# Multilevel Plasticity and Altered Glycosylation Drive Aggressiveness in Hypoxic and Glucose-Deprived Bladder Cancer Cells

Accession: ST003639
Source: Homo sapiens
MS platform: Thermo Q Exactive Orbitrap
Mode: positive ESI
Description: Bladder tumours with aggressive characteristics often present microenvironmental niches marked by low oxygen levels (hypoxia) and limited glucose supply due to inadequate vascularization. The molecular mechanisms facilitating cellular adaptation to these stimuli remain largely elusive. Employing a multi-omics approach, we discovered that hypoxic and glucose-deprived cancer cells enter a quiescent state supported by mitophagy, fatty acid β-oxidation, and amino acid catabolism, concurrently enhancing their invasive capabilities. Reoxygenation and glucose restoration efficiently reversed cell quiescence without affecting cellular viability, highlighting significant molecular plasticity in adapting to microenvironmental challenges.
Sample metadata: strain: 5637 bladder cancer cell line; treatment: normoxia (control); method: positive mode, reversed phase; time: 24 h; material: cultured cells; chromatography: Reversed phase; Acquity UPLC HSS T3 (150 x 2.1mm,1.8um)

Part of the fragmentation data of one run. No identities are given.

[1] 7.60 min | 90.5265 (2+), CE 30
strong (>30%): 56.9657
medium (5-30%): 58.5056 67.5108 72.0815 73.0485 79.0187
weak (<5%): 54.4748 60.8863 70.0134 72.0450 76.5160 128.7996 161.4088 165.0826 168.2084 181.0927

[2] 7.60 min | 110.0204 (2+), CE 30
strong (>30%): 86.5063 87.0046 112.9672 113.9640
medium (5-30%): 71.9409 72.9379 74.9983 77.5010 77.9994 87.5063 131.9744
weak (<5%): 65.9929 96.0100 98.5124 130.9775

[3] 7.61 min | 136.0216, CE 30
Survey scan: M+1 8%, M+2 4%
strong (>30%): 136.0217
weak (<5%): 109.0110

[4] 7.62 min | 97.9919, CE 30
strong (>30%): 56.9657 87.0047
medium (5-30%): 71.9411 72.9380 74.9985 77.9996
weak (<5%): 55.0551 56.0503 57.0457 65.9933 80.0494 96.0098

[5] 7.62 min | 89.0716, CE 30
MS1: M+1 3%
strong (>30%): 72.0452
medium (5-30%): 89.0716

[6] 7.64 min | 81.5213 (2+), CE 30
strong (>30%): 63.0074 65.9944
medium (5-30%): 56.9656 79.0549
weak (<5%): 67.5106 77.4020 138.7405 144.1105

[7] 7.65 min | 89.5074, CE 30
strong (>30%): 72.0451
weak (<5%): 72.0815 73.0484

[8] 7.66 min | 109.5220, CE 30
strong (>30%): 87.0047
medium (5-30%): 71.9410 72.9379 74.9984 77.9995
weak (<5%): 65.9932 67.0549 84.0038 86.0073 96.0099

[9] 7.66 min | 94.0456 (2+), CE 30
strong (>30%): 71.0299
medium (5-30%): 59.5220 62.0246 71.5304 72.0287 80.0351 82.0145 82.5378 100.0249
weak (<5%): 62.5251 68.5271

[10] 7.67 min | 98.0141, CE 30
strong (>30%): 56.9657 74.9984 87.0046
medium (5-30%): 71.9410 72.9380
weak (<5%): 57.0457 65.9931 77.9995 81.0706 96.0097

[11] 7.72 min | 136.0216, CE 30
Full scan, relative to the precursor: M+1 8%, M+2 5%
strong (>30%): 136.0217
weak (<5%): 109.0110

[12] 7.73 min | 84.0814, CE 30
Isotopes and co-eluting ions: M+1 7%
strong (>30%): 53.0029 62.8864 65.0124 75.0954

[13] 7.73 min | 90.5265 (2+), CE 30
strong (>30%): 56.9657
medium (5-30%): 58.5056 67.5107 72.0816 73.0485 76.5160 79.0187
weak (<5%): 60.5439 65.0393 70.0135 72.0452 88.0238 107.0038 119.9492 121.3416 136.0326 165.0545 165.0862

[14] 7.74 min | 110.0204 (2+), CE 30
strong (>30%): 86.5063 87.0047 112.9672 113.9641
medium (5-30%): 71.9411 72.9379 74.9984 77.5011 77.9995 87.5063 131.9744
weak (<5%): 65.9931 88.0049 96.0098 98.5125 130.9776

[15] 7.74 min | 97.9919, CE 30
strong (>30%): 56.9657 87.0048
medium (5-30%): 65.9931 71.9412 72.9380 74.9984 77.9995
weak (<5%): 57.0455

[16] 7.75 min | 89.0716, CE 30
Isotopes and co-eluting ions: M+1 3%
strong (>30%): 72.0452
medium (5-30%): 89.0716

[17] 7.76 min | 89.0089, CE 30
strong (>30%): 72.0452

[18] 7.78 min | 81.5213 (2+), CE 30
strong (>30%): 56.9658 63.0073 65.9945
medium (5-30%): 64.0150 71.0299 79.0551 98.6136
weak (<5%): 50.4823 50.9247 53.0392 53.1549 54.0428 61.4376 74.1025 94.8675

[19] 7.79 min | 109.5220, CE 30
strong (>30%): 87.0047
medium (5-30%): 71.9410 72.9379 74.9984 77.9995
weak (<5%): 65.9931 67.0550 84.0036 86.0073 96.0099

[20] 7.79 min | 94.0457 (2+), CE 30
strong (>30%): 71.0299
medium (5-30%): 59.5220 62.0247 71.5303 80.0351 82.0145
weak (<5%): 50.5167 58.9987 72.0287 82.5377 100.0249

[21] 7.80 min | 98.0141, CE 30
strong (>30%): 56.9656 87.0047
medium (5-30%): 65.9931 71.9411 72.9380 74.9983 77.9994
weak (<5%): 55.0551 57.0457 59.8995 71.0499 73.0178 79.0550 84.0035

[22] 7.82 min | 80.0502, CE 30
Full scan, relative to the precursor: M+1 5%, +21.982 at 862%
strong (>30%): 80.0502
medium (5-30%): 63.9986
weak (<5%): 53.0031 53.0394 61.0116 62.0149 62.0194 64.9979 65.0019 65.9943

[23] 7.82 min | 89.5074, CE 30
strong (>30%): 72.0452
weak (<5%): 72.0816 73.0485

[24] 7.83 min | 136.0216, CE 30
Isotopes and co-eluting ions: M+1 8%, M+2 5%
strong (>30%): 136.0217
weak (<5%): 109.0114

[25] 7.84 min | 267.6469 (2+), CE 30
strong (>30%): 98.9848
medium (5-30%): 54.4718 78.3578 85.8711 97.6742 98.0246 99.3495 112.9914 132.7828 159.9116 165.0923 165.1131 165.1430 180.2684 437.2937

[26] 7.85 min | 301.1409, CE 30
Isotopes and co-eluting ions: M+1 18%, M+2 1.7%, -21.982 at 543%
strong (>30%): 84.9604 160.8651 165.0872 165.1419 301.1401

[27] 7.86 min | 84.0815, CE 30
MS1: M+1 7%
strong (>30%): 61.7719 71.9529 72.0286 73.1585 84.0813

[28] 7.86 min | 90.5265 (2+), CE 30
strong (>30%): 56.9657 73.0486
medium (5-30%): 58.5055 67.5108 72.0816
weak (<5%): 58.7656 63.1974 65.0395 70.0133 73.0423 76.5647 79.0187 88.0243 92.6201 99.6476 107.7785 165.0880

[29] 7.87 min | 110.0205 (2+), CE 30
strong (>30%): 86.5063 87.0047 112.9672 113.9641
medium (5-30%): 71.9410 72.9379 74.9983 77.5011 77.9995 87.5064 131.9743
weak (<5%): 56.9656 65.9930 79.0185 88.0048 96.0098 98.5127 130.9774

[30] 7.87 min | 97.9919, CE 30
strong (>30%): 56.9657 87.0046
medium (5-30%): 71.9410 72.9379 74.9984
weak (<5%): 55.0550 57.0456 77.9993
